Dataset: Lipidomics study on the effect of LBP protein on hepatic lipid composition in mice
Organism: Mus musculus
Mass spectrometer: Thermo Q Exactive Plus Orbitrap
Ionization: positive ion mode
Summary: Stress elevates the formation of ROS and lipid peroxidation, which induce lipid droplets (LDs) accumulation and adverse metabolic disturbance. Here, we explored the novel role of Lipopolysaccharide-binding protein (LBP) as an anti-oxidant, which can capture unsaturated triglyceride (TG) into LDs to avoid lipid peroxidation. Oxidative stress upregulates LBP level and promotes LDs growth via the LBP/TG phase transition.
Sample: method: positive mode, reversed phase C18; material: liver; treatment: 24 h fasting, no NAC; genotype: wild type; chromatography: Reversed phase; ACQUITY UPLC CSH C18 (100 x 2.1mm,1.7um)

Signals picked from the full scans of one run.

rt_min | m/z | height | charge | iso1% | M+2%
17.39 | 226.7152 | 1.8e6 | - | - | -
17.39 | 233.2120 | 1.6e6 | - | - | -
17.39 | 226.9658 | 1.2e6 | - | - | -
17.39 | 1054.9718 | 1.2e6 | 1 | 75 | -
17.39 | 220.2105 | 1.1e6 | - | - | -
17.39 | 233.4629 | 1.1e6 | - | - | -
17.39 | 1068.9881 | 8.7e5 | 1 | 106 | -
17.39 | 233.2192 | 8.2e5 | - | - | -
17.39 | 897.8226 | 6.2e5 | - | - | -
17.39 | 1185.9943 | 5.6e5 | - | - | -
17.39 | 239.9673 | 5.2e5 | - | - | -
17.41 | 964.9227 | 1.1e7 | 1 | 59 | 18
17.41 | 950.9075 | 7.7e6 | 1 | 60 | 19
17.41 | 885.7847 | 4.3e6 | 1 | 58 | 18
17.41 | 1010.9077 | 3.8e6 | 1 | 65 | -
17.41 | 220.2039 | 2.2e6 | - | - | -
17.41 | 1239.1175 | 1.5e6 | 1 | 49 | -
17.41 | 1159.9792 | 1.1e6 | 1 | 103 | -
17.41 | 963.8317 | 1.0e6 | - | - | -
17.41 | 1208.0561 | 1.0e6 | 1 | 98 | -
17.41 | 301.2315 | 9.9e5 | - | - | -
17.41 | 632.6333 | 7.0e5 | - | - | -
17.41 | 821.7405 | 5.4e5 | - | - | -
17.43 | 966.8829 | 4.5e6 | 1 | 73 | -
17.43 | 808.8086 | 3.9e6 | 1 | 50 | -
17.43 | 1058.9977 | 1.8e6 | - | - | -
17.43 | 791.7844 | 1.7e6 | - | - | -
17.43 | 1363.2361 | 1.4e6 | 1 | 109 | 67
17.43 | 1471.0285 | 1.1e6 | - | - | -
17.43 | 989.8489 | 7.0e5 | - | - | -
17.43 | 765.5259 | 6.9e5 | - | - | -
17.43 | 835.8273 | 6.2e5 | - | - | -
17.45 | 369.3506 | 6.6e6 | - | - | -
17.45 | 853.7248 | 6.9e5 | 1 | 54 | -
17.45 | 1080.9296 | 5.5e5 | - | - | -
17.47 | 832.8094 | 2.4e6 | 1 | 56 | -
17.47 | 858.8265 | 1.5e6 | - | - | -
17.47 | 877.7231 | 1.1e6 | - | - | -
17.49 | 946.8762 | 1.1e7 | 1 | 64 | -
17.49 | 998.9070 | 1.5e6 | 1 | 73 | -
